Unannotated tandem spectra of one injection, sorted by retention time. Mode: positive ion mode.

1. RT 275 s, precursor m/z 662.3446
strong (>30%): 622.0281
medium (5-30%): 201.1236 173.1276 230.1117 300.1906 136.0758 129.1031 430.7122

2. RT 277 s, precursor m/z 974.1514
strong (>30%): 274.0920 245.1133 583.3232 292.1021
medium (5-30%): 827.4294 204.0864 584.3261 828.4317 275.0955 455.2671 167.0347 186.0764 197.0443 342.1814 246.1144 256.0801 126.0541 293.1049 751.4354 495.1813 472.2941 215.0547
weak (<5%): 179.0336 144.0656 355.1592 373.1716 366.1419 196.0611

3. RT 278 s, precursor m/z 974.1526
strong (>30%): 274.0915 245.1128 583.3231 292.1024
medium (5-30%): 827.4294 204.0862 275.0959 584.3242 167.0332 828.4351 455.2657 186.0754 256.0811 246.1166 342.1817 197.0448 373.1705 472.2931 495.1809 355.1608 751.4366 126.0527
weak (<5%): 293.1046 829.4343 232.0816 314.1874 214.0699 179.0313

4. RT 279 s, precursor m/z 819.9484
strong (>30%): 244.1284
medium (5-30%): 245.1306 147.0763 365.2187 213.1599 337.2246 655.3420
weak (<5%): 281.1243 609.3422 227.1025 376.2259 299.1332 136.0763 217.1324 394.2104 185.1639 412.2201 776.4323 70.0651 758.4175 620.3455 130.0508 610.3427

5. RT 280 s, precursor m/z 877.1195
strong (>30%): 245.1129 274.0922 204.0868
medium (5-30%): 583.3224 827.4240 186.0742 455.2666 292.1021 584.3243 342.1806 495.1808 246.1154 126.0534 472.2934 751.4323 355.1602 167.0321 828.4296 197.0428 275.0969 144.0657 256.0781
weak (<5%): 456.2679 120.0798 179.0344 129.1017 366.1348 168.0667

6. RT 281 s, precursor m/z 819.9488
strong (>30%): 244.1282
medium (5-30%): 147.0763 245.1306 365.2171 337.2210 136.0751 736.4026 736.8967 129.1013 609.3320 227.1028 281.1263
weak (<5%): 655.3457 299.1364 581.3412 810.4509 213.1583 226.1157 376.2221 412.2190 148.0806 217.1371 772.4109 773.4138 394.2087 592.3500 185.1656 399.1979

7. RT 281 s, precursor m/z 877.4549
strong (>30%): 245.1124 274.0923 583.3259
medium (5-30%): 204.0856 292.1015 584.3292 186.0757 827.4275 342.1820 246.1161 126.0531 455.2619 472.2921 751.4384 495.1827 366.1411 244.1304 144.0641 167.0356 275.0974 138.0555 300.1963 201.1186 373.1670 638.3526 197.0399 256.0803 810.4490

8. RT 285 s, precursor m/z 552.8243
strong (>30%): 193.0973 136.0755
medium (5-30%): 288.2029 221.0921 86.0974 401.2877 514.3718 258.1074 215.1390 271.1772 371.1939 243.1322 334.1736 137.0796 194.1015 249.1623 402.2862 253.1658 240.0947 353.1817 242.1508 529.3471 384.2602 515.3680 175.1221
weak (<5%): 484.2759 197.1268 102.0551

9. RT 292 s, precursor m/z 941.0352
strong (>30%): 941.0364 292.1282 421.1705 136.0754 181.0970
medium (5-30%): 441.3104 730.3791 730.9506 826.4537 275.1023 825.9501 882.9926 231.1683 882.4966 731.4587 211.1450 422.1783 324.2264 617.2932 731.9563 169.1327 258.1070 183.1503 293.1322 310.2121 197.1271 442.3048 795.4814

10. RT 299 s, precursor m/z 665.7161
strong (>30%): 622.0273
medium (5-30%): 623.0315 136.0735 86.0973 245.1158 169.1322 211.1438 120.0822 227.1022 183.1459 230.1125 129.1033 231.1705 583.3353 70.0658 197.1296 101.0710 342.1765 199.1423 427.2749 72.0815 217.1365 195.1105 455.2654 326.1710 171.1484 292.1306
weak (<5%): 340.1636

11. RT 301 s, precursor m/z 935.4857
strong (>30%): 341.1816
medium (5-30%): 244.1298 342.1838 120.0815 136.0752 245.1220 278.1503 821.4203 526.2710 708.3282 395.2318 217.1201
weak (<5%): 933.5374 583.3228 251.1504 458.1948 673.3419 933.0342 211.1449 101.0705 129.1025 367.2348 876.4863 227.0989 876.9880 292.1276 489.2532 226.1173

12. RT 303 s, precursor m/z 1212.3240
strong (>30%): 245.1128 583.3237
medium (5-30%): 827.4333 584.3273 455.2648 828.4305 342.1795 246.1124 888.4658 1032.6025 373.1705 355.1595 638.3559 427.2744
weak (<5%): 296.1965 472.2912 356.1476 456.2710 887.9724 197.1271 360.1912 1033.6079 682.3942 340.1657 486.2626 136.0758 555.3362 888.9736

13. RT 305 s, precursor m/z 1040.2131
strong (>30%): 136.0747 217.1180
medium (5-30%): 528.3041 318.1629 292.1269 155.0824 389.1809 405.2137 86.0967 226.1195 183.1479 101.0721 277.1526 268.1647 671.0133 1038.5156 312.1896 529.3005 215.1394 242.1481 349.1542 137.0814 249.1617 120.0788 310.2162 909.4738 885.4665 84.0455

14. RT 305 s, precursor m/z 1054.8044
strong (>30%): 428.2157 136.0758 292.1266 299.1733 405.2137 244.0928 157.1345 928.5010 647.3405 226.1180
medium (5-30%): 421.1749 400.2191 211.1441 185.1307 761.4283 1054.8120 277.1537 907.4904 541.2988 389.1817 906.9927 929.5020 129.1013 310.2135 429.2140 183.1483 249.1601 86.0985

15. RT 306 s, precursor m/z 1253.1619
strong (>30%): 245.1130 583.3244 528.3052
medium (5-30%): 428.2154 217.1172 827.4292 1158.6482 1158.1415 584.3264 318.1666 1222.6846 246.1165 1130.1469 828.4297 299.1720 1145.5729 1159.1493 455.2644 1129.6327 1032.6128 355.1598 1063.5345 244.0926 342.1810 312.1893 373.1747 541.3000 1222.1727

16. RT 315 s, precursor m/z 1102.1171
strong (>30%): 475.2216 583.3230 326.1709 1057.5376
medium (5-30%): 476.2245 1058.5477 227.1015 584.3249 457.2673 751.4312 199.1097 1046.6239 298.1769 455.2685 603.2812 120.0825 752.4507 327.1712 342.1823 300.1921 477.2206 908.4849 1059.5643 211.1414 472.2852 1039.5720 201.1236 249.1263

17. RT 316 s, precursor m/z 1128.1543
strong (>30%): 1128.1521 261.1589 794.4076 374.2437 441.3091
medium (5-30%): 795.4104 233.1643 537.3077 665.3645 292.1268 211.1437 405.2147 258.1089 421.1704 375.2469 534.2585 231.1700 442.3089 262.1621 766.4134 1103.6102 1094.6794 1069.6144 136.0744 509.3103 681.3253 730.9528 1012.5742

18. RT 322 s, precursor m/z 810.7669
strong (>30%): 245.1129
medium (5-30%): 355.1623 246.1176 226.1180 454.2315 217.1318
weak (<5%): 120.0803 489.2306 70.0655 392.1823 143.1187 525.2593 786.9395 316.1660 455.2330 727.3859 560.2717 727.8913 801.4321 567.3157 624.3418 198.1240 356.1650 247.1230 227.1218 728.3937

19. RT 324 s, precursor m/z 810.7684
strong (>30%): 245.1131
medium (5-30%): 246.1164 355.1620 226.1173 454.2301 217.1334
weak (<5%): 489.2343 143.1179 560.2579 800.9275 624.3341 198.1223 525.2655 120.0793 86.0976 356.1620 727.8847 567.3157 787.4282 115.0842 211.1451 70.0662 392.1872 801.4343 227.1112 296.1938 169.1321 728.3931

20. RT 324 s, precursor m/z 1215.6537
strong (>30%): 245.1135 489.2363 560.2676
medium (5-30%): 1215.6567 561.2722 490.2398 624.3342 392.1784 355.1631 246.1139 217.1325 1130.0857 211.1455 659.3370 525.2706 226.1200 638.3445 730.9554 454.2262 298.1740 727.3972 1094.1058 455.2359 136.0737 120.0815 567.3193 491.2286 726.9014

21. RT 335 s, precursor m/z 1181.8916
strong (>30%): 187.1436 120.0816 215.1390 1151.6923 730.9547 231.1701 673.3370
medium (5-30%): 731.4589 1094.6737 526.2699 421.1739 395.2285 211.1446 1014.1967 1014.5331 136.0757 183.1497 169.1340 441.3114 226.1208 324.2302 1152.6932 197.1270 1014.8691 367.2306 1145.6073 1015.2071 731.9651

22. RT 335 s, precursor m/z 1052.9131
strong (>30%): 187.1441 120.0800 215.1381 136.0750
medium (5-30%): 730.9531 231.1717 169.1341 421.1747 197.1289 441.3096 226.1186 367.2334 104.0530 395.2290 278.1519 258.1085 526.2702 86.0972 211.1460 183.1488 615.8704 101.0719 1014.8643 1014.1926 292.1289 216.1382 217.1360 129.0988

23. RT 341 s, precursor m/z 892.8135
strong (>30%): 227.1021 491.2517 326.1711 265.1541 355.1618 199.1070
medium (5-30%): 226.1178 471.2245 245.1291 886.4893 492.2548 624.3386 885.9792 454.2298 120.0811 166.0852 70.0660 298.1750 886.9860 217.1352 735.3731 143.1202 850.9598 525.2719 801.4350 198.1225 327.1755 228.1043

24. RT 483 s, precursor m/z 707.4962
strong (>30%): 707.4943
weak (<5%): 706.4819

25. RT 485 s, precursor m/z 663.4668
strong (>30%): 663.4688
medium (5-30%): 622.0243

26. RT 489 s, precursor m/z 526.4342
strong (>30%): 133.0869 327.2007 89.0608 177.1109
medium (5-30%): 283.1781 328.2074

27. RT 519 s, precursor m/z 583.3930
strong (>30%): 583.3956
medium (5-30%): 580.3993
weak (<5%): 581.3838

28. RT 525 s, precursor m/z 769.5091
strong (>30%): 769.5096

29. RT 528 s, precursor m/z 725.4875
strong (>30%): 725.4812

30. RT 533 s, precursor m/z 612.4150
strong (>30%): 612.4146

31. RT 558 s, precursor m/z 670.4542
strong (>30%): 670.4566
medium (5-30%): 667.4029

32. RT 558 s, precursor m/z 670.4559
strong (>30%): 670.4565
weak (<5%): 667.3903 447.2985

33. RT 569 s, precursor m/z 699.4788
strong (>30%): 699.4782

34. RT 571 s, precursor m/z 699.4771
strong (>30%): 699.4770
weak (<5%): 505.3266

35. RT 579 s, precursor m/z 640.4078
strong (>30%): 640.4092
medium (5-30%): 617.4074 617.9144 283.2694
weak (<5%): 135.0058 618.4225

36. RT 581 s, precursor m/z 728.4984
strong (>30%): 728.4969
weak (<5%): 447.2933

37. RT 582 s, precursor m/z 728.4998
strong (>30%): 728.5007
weak (<5%): 389.2520 447.2968 117.0903

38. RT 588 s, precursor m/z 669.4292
strong (>30%): 669.4323
medium (5-30%): 667.4073 646.4242
weak (<5%): 646.9362 621.9999

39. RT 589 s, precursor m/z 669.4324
strong (>30%): 669.4326
medium (5-30%): 646.4377 667.4004 646.9370
weak (<5%): 647.4224 87.0454 311.2940 666.7794 591.3737

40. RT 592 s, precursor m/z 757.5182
strong (>30%): 757.5177
medium (5-30%): 755.4530 184.0780
weak (<5%): 117.0921

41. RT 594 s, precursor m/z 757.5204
strong (>30%): 757.5193
medium (5-30%): 755.4554
weak (<5%): 184.0727 679.4575 505.3452

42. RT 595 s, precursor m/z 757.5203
strong (>30%): 757.5208
weak (<5%): 755.4615 184.0754 679.4525 505.3242 157.1009 563.3737 621.4124 389.2477 447.2968 175.1328

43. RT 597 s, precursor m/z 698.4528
strong (>30%): 698.4520
medium (5-30%): 675.4493
weak (<5%): 675.9464 200.1223 87.0442 184.8883

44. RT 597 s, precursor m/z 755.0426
strong (>30%): 389.2583 117.0924 184.0774 447.2905 621.4131 233.1732

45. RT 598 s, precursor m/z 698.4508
strong (>30%): 698.4517
medium (5-30%): 675.4471
weak (<5%): 675.9609 87.0447 676.4355

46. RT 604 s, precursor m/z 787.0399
strong (>30%): 787.0409
medium (5-30%): 184.0731 785.5319
weak (<5%): 206.1423

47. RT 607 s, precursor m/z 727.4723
strong (>30%): 727.4708
medium (5-30%): 704.4683
weak (<5%): 87.0450 704.9711 725.4548 203.1256

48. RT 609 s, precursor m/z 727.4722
strong (>30%): 727.4727
medium (5-30%): 704.9768
weak (<5%): 704.4612 87.0438 648.4022

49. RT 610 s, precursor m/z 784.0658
strong (>30%): 184.0737 117.0912
medium (5-30%): 331.2311 621.4180 175.1324

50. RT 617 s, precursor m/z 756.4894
strong (>30%): 756.4935
weak (<5%): 733.4924 733.9871 87.0448 184.0725 734.4890 591.3769 475.2934

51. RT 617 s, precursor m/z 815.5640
strong (>30%): 815.5630
medium (5-30%): 184.0748
weak (<5%): 447.2975 117.0904 506.3463

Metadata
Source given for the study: food metagenome
Acquired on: maXis
Material: Cheese_cow_semi_hard_or_soft
Extract: ethanol-water (19:1)
Setting: solid material, frozen
Method: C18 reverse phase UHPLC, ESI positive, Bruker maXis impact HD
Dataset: GFOP - Food - Beverage - Data set 1
MassIVE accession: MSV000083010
